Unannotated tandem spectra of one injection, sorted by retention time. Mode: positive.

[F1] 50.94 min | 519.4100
peak_mz, norm. int.
137.0883, 54
149.0695, 32
152.1383, 33
191.1841, 33
195.0736, 60
197.2087, 31
280.9992, 112
281.9794, 62
315.2620, 43
317.3150, 44
318.3760, 55
325.2062, 30
329.2450, 60
347.3851, 54
357.3130, 84
358.4441, 70
387.3798, 42
402.3122, 55
409.4757, 44
415.4367, 31
432.5304, 99
433.2585, 34
443.4763, 50
444.2433, 41
445.2552, 45
459.4701, 139
461.3947, 91
462.3546, 50
463.4205, 76
469.4198, 63
483.4896, 51
497.0798, 30
501.5103, 999
502.4793, 299
503.3136, 48
511.3991, 58

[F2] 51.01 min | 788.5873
peak_mz, norm. int.
184.0748, 282
601.6252, 82
602.6490, 121
603.6121, 999
647.6448, 21
730.5774, 327
770.7495, 37
771.6659, 38

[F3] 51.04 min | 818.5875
peak_mz, norm. int.
184.2241, 175
374.3156, 92
407.4494, 90
435.3764, 143
446.5437, 76
463.2661, 518
481.3049, 118
516.4528, 259
538.4822, 106
542.5183, 233
548.3014, 84
564.3955, 254
575.6576, 155
591.4780, 108
601.7139, 82
630.9697, 74
632.7253, 121
633.7554, 999
635.5675, 689
659.7299, 151
662.8741, 80
672.4838, 103
703.7632, 79
713.7531, 78
731.6107, 391
741.4807, 86
742.4468, 132
758.8365, 250
759.5999, 543
760.5815, 181
776.6898, 167
782.6266, 165
783.6331, 227
785.1544, 132
800.7152, 596
801.6985, 805

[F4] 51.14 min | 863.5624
peak_mz, norm. int.
283.1342, 79
285.2695, 36
286.0338, 33
339.4008, 39
420.4212, 36
433.5084, 37
487.5504, 33
499.3635, 42
579.6330, 65
581.4351, 274
583.5229, 31
593.6614, 43
601.6094, 49
603.6470, 272
609.4302, 33
647.4741, 41
648.6698, 53
659.5210, 32
664.6926, 36
669.8539, 31
678.8290, 31
705.7408, 40
719.0227, 50
719.6299, 39
729.6077, 43
731.2623, 36
747.7792, 33
748.8396, 32
778.6720, 999
803.9812, 48
804.7358, 45
805.7854, 45
814.6272, 41
845.7407, 500
846.9043, 109
855.9506, 34

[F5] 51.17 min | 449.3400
peak_mz, norm. int.
85.1132, 68
100.1340, 38
109.0990, 47
123.0753, 35
137.0419, 31
141.0666, 267
142.1612, 161
143.1448, 37
149.1644, 25
150.0121, 31
151.0522, 64
247.2398, 27
289.1850, 85
290.1837, 191
291.1707, 393
307.2201, 32
308.1492, 106
309.2642, 146
329.2857, 27
335.3373, 24
361.4012, 25
373.4476, 72
377.1530, 23
389.2799, 55
391.4384, 142
392.2672, 38
393.2553, 35
398.8750, 22
403.4554, 46
405.4304, 29
407.2007, 23
413.4262, 69
431.3807, 999
432.2304, 90
433.1481, 135
441.3039, 32

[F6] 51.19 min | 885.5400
peak_mz, norm. int.
264.9880, 29
283.0289, 999
603.5785, 454
621.4402, 22
625.5797, 611
626.4581, 32
643.6003, 69

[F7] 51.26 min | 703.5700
peak_mz, norm. int.
184.0099, 999
308.2902, 22
685.6775, 126

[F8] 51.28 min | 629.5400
peak_mz, norm. int.
205.2069, 29
271.3175, 39
272.1977, 85
273.1851, 30
339.2796, 545
340.2933, 999
341.2659, 708
346.3581, 24
347.2888, 24
571.3788, 28
611.5941, 106
612.4888, 35

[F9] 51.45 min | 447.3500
peak_mz, norm. int.
85.1200, 45
99.1255, 38
141.1142, 177
289.1121, 245
307.2086, 74
343.0730, 42
430.3850, 33
431.1626, 999

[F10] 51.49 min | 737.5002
peak_mz, norm. int.
184.0637, 706
185.0976, 55
255.1700, 22
345.2441, 29
455.4868, 22
457.3487, 28
481.3107, 25
499.0755, 25
509.7713, 24
551.4691, 42
552.5805, 390
553.4943, 36
554.7372, 35
591.3070, 25
596.6998, 103
624.5355, 22
625.6375, 24
639.5408, 103
650.5955, 26
677.6051, 61
678.6410, 141
679.5261, 999
680.3523, 26
693.3705, 66
694.5461, 80
702.7698, 47
719.5665, 112
720.5830, 95

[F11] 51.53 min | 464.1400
peak_mz, norm. int.
149.0445, 240
151.0412, 60
167.0553, 71
169.0501, 26
223.0630, 34
225.0440, 45
227.0394, 29
313.3542, 22
324.9720, 60
326.9846, 35
341.0174, 64
342.0170, 63
343.0140, 453
344.9963, 29
358.6596, 23
359.0272, 176
360.0279, 171
361.0248, 999
370.0983, 22
431.0857, 287

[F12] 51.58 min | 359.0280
peak_mz, norm. int.
83.1131, 39
115.0655, 51
135.0827, 44
176.1812, 213
191.1623, 346
193.0764, 71
221.2232, 70
227.2674, 40
229.2538, 44
236.9982, 80
285.1894, 106
299.1689, 225
314.8112, 145
317.0132, 59
324.3381, 122
340.4070, 164
341.2653, 999
342.2824, 123
343.0066, 129

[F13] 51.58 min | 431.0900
peak_mz, norm. int.
149.0446, 307
150.0434, 41
151.0413, 116
167.0551, 106
169.0516, 41
225.0427, 41
227.0388, 30
326.9832, 51
341.0159, 94
342.0173, 67
343.0149, 453
344.9946, 39
359.0279, 190
360.0284, 162
361.0255, 999
431.0861, 96

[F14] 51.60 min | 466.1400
peak_mz, norm. int.
105.9136, 56
149.0448, 342
150.0439, 80
151.0414, 375
153.0371, 53
164.1221, 52
167.0541, 105
169.0515, 95
188.9602, 54
225.0492, 44
227.0362, 63
294.9315, 75
324.9745, 51
325.9690, 59
341.0089, 62
343.0144, 157
344.0150, 87
344.1193, 48
345.0129, 496
346.9900, 106
361.0244, 448
362.0253, 343
363.0228, 999
373.3430, 51
444.2257, 54
446.1185, 71

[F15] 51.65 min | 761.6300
peak_mz, norm. int.
184.0209, 565
185.0579, 151
186.0382, 40
283.1378, 32
284.1352, 25
431.3737, 28
432.9255, 28
505.0630, 29
506.2575, 55
523.4939, 92
575.6229, 126
576.6547, 999
577.4856, 38
578.6697, 21
588.3143, 21
593.0183, 45
603.6440, 25
620.6340, 272
621.4340, 28
701.4723, 64
703.6885, 107
715.5531, 32
718.6783, 55
743.7573, 159
744.6982, 29
761.6212, 136

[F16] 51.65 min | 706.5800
peak_mz, norm. int.
124.9995, 22
184.0730, 999
185.0767, 334
186.0774, 274
187.0817, 25

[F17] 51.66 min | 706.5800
peak_mz, norm. int.
184.0776, 999
185.0394, 384
186.0400, 315
187.0665, 34
687.7474, 42
688.6891, 167

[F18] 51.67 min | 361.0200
peak_mz, norm. int.
107.0220, 53
139.9989, 63
149.0708, 103
150.9570, 43
152.1347, 67
177.1659, 136
225.1156, 66
250.1274, 53
265.2248, 123
279.3411, 94
283.3365, 38
289.2055, 52
296.2094, 74
302.1806, 32
304.2542, 248
305.1936, 131
313.3435, 41
315.1257, 50
328.2006, 41
343.2979, 999
344.4137, 367

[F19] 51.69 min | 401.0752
peak_mz, norm. int.
233.2413, 22
255.2753, 32
283.2303, 39
298.2620, 20
299.2031, 132
300.2646, 177
301.1703, 54
311.2853, 143
312.3566, 44
340.7662, 41
343.2752, 45
345.2835, 46
359.4137, 55
365.3664, 26
371.3649, 999
372.4329, 20
382.3363, 63
383.3638, 259
384.2279, 55

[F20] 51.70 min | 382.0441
peak_mz, norm. int.
95.1268, 36
123.0907, 31
135.1446, 25
137.1293, 37
139.1672, 24
151.1282, 59
192.8901, 22
235.2638, 40
269.2355, 21
305.3703, 310
307.8419, 25
310.2774, 23
321.3696, 28
323.3965, 999
324.3918, 45
326.4047, 26
336.3148, 29
341.1008, 190
352.3769, 22
354.4313, 117
363.4122, 156
364.3325, 284
365.3705, 171

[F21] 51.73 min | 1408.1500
peak_mz, norm. int.
686.7197, 31
703.6931, 644
704.6720, 999
705.6555, 489
717.6564, 31
718.6865, 39
886.7690, 371
887.7385, 711
888.7352, 446

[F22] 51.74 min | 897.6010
peak_mz, norm. int.
274.2168, 95
283.0840, 586
351.3279, 97
405.1552, 100
407.4304, 230
417.8117, 107
432.3141, 75
568.3790, 77
578.4077, 102
615.5037, 145
637.6796, 999
641.4146, 151
643.8600, 143
655.6268, 248
682.6455, 68
685.8040, 149
702.8899, 98
703.6284, 628
712.8794, 171
720.6746, 83
753.5927, 87
755.8337, 80
756.6244, 478
779.6094, 184
780.5060, 206
782.6658, 167
789.4287, 70
793.7065, 148
809.3951, 165
817.1637, 74
836.7719, 116
838.7332, 156
839.8640, 346
863.1609, 67
865.8903, 186
879.6349, 432

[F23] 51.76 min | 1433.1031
peak_mz, norm. int.
685.6556, 25
703.6158, 573
717.7006, 30
730.5931, 804
744.6308, 86
913.6489, 999

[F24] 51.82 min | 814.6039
peak_mz, norm. int.
184.1381, 236
392.3676, 23
616.5415, 27
627.6907, 90
628.8393, 147
629.6578, 999
631.8572, 53
673.7812, 27
716.7418, 39
717.8586, 28
752.8340, 25
755.7520, 69
756.7042, 108
796.7723, 22
797.7458, 35
806.1469, 21

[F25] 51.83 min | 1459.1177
peak_mz, norm. int.
685.7654, 29
703.6544, 544
704.6429, 340
717.6517, 20
718.6226, 27
730.7054, 58
756.6199, 831
757.6261, 567
770.6387, 110
771.6072, 54
939.7094, 999
940.6868, 741

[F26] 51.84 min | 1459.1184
peak_mz, norm. int.
703.6525, 561
717.6830, 38
756.6285, 847
770.6603, 97
886.7966, 23
938.7888, 36
939.7197, 999

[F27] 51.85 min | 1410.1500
peak_mz, norm. int.
98.9840, 37
124.9995, 102
184.0729, 999
185.0766, 142
186.0773, 65

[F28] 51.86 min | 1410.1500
peak_mz, norm. int.
686.6926, 25
687.7106, 28
703.6799, 653
704.6846, 840
705.6660, 724
706.6422, 999
707.6194, 561
717.7173, 21
718.6996, 36
719.6790, 25
720.6620, 92
721.6826, 53
886.7516, 88
887.7623, 275
888.7473, 523
889.7108, 992
890.6976, 743
1351.2844, 24

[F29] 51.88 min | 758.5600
peak_mz, norm. int.
184.0239, 999
184.9996, 259
186.0016, 102
281.1337, 24
429.0375, 21
503.2043, 36

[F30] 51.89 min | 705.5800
peak_mz, norm. int.
184.0729, 999
185.0766, 265
186.0773, 112

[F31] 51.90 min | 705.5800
peak_mz, norm. int.
184.0183, 999
185.0274, 302
186.0590, 114
686.6283, 39
687.6646, 157

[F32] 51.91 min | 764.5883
peak_mz, norm. int.
577.5234, 144
578.5345, 216
579.5631, 999
580.3023, 29
623.6331, 114
706.5718, 417

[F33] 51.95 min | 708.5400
peak_mz, norm. int.
124.9997, 37
184.0732, 999
185.0768, 249
186.0775, 104

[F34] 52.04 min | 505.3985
peak_mz, norm. int.
123.0410, 31
141.8873, 36
174.1627, 43
184.0624, 41
195.2393, 28
223.2231, 118
225.2694, 27
253.2688, 32
265.2259, 55
265.9233, 48
269.1565, 25
281.1972, 68
283.3016, 55
323.2175, 33
325.3597, 25
333.3985, 29
389.1782, 26
393.3094, 38
413.6940, 26
417.2692, 59
425.4897, 40
429.4722, 27
445.3169, 162
446.2376, 35
447.3066, 146
448.5313, 78
449.3431, 25
459.5633, 39
469.4654, 185
470.3636, 57
483.8425, 25
486.5327, 80
487.5045, 999
488.3995, 174
489.0618, 52
496.7527, 91

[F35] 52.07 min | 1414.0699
peak_mz, norm. int.
706.6665, 763
707.6079, 999
708.5884, 382
720.6399, 104
721.6121, 148
722.6031, 61
889.6792, 37
890.6909, 67
891.7145, 34
1354.1541, 32
1355.1967, 39

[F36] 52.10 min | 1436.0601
peak_mz, norm. int.
706.6155, 944
720.6520, 137
728.5885, 88
729.6604, 127
730.6331, 999
731.5621, 54
744.6412, 154
889.7296, 49
913.7052, 62
914.6884, 30
915.7832, 27
1377.0984, 45

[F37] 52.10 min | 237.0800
peak_mz, norm. int.
116.9678, 999
134.9782, 105
152.9887, 31
195.0356, 771
237.0828, 24

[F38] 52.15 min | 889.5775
peak_mz, norm. int.
184.1137, 45
317.2155, 36
343.3860, 51
566.7515, 30
581.3320, 123
582.5750, 30
599.3319, 31
605.2662, 23
607.3989, 52
616.5365, 22
625.6371, 35
627.7676, 110
628.7233, 46
629.7178, 585
647.8317, 67
651.5780, 34
669.5425, 24
685.1979, 36
706.6490, 999
707.6927, 53
708.6752, 23
728.7753, 130
744.7888, 28
758.9009, 48
777.6975, 32
786.6370, 27
803.9792, 57
804.7306, 138
813.7604, 65
829.9036, 61
830.6829, 24
831.8502, 56
845.1873, 26
853.5990, 21
871.8595, 173
872.7716, 84

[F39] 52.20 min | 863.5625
peak_mz, norm. int.
475.3778, 56
501.4264, 44
520.6506, 88
521.5408, 255
579.3785, 160
581.4088, 55
583.2316, 125
587.5438, 91
597.5549, 76
603.7108, 863
606.4177, 55
625.6706, 44
631.7007, 46
669.9634, 66
678.7195, 137
706.8785, 54
719.8704, 56
728.6626, 89
729.8029, 103
731.7192, 71
732.7128, 149
744.6537, 46
745.7114, 49
746.6826, 57
778.7859, 383
787.6853, 62
803.9082, 111
805.2057, 105
805.9076, 97
806.7659, 89
810.5929, 44
819.1570, 72
833.9714, 44
845.8317, 999
848.1300, 62
854.8157, 54

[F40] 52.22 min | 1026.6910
peak_mz, norm. int.
522.6782, 167
540.5591, 999
702.5485, 186
863.8424, 47
864.6746, 335
1008.6885, 64
1026.6903, 78

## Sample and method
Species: Homo sapiens
Mass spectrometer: LTQ Orbitrap Velos
Study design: Primary human airway epithelial cells were infected with icMERS-CoV or mock-infected and collected over a time course (0 to 48 h) for lipidomics. The design allows comparison of infected versus mock cells at matched time points.
Treatment: mock infection
Time: 36 h
Method: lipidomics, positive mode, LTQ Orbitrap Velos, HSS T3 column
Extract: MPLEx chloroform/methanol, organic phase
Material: primary human airway epithelial cells
Title: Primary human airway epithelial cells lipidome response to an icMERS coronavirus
